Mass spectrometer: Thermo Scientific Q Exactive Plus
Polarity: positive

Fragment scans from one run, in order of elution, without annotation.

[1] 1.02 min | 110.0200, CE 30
Dominant: m/z 67.456 69.787 97.423

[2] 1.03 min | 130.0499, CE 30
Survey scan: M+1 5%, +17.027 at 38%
Dominant: m/z 55.752 61.042 70.385 92.733 113.469

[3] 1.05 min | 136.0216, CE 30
Dominant: m/z 69.616 136.022
Major: m/z 79.104 85.335 93.044 120.580

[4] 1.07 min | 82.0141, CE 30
Dominant: m/z 56.965 71.030
Major: m/z 80.035
Trace: m/z 55.055 62.024 79.018 82.014

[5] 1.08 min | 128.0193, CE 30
Dominant: m/z 50.226 80.362

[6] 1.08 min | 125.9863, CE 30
Dominant: m/z 51.305 64.948 65.152 65.174 65.435 67.680 73.668 117.297

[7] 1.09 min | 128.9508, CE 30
Dominant: m/z 53.705 70.273 81.933 83.487 89.491 97.425 97.981 118.198 118.520

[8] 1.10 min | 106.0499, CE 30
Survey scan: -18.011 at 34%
Dominant: m/z 72.655 89.077

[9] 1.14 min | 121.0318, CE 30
Dominant: m/z 60.500 60.900 79.052

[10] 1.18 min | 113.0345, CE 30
Dominant: m/z 63.735 71.035 74.460 91.148

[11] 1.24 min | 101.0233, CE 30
Dominant: m/z 56.015 63.241 63.347 66.494 89.128

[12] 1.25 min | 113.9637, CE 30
Dominant: m/z 68.665 68.669
Major: m/z 53.549 58.349 59.840 62.207 67.874 97.423
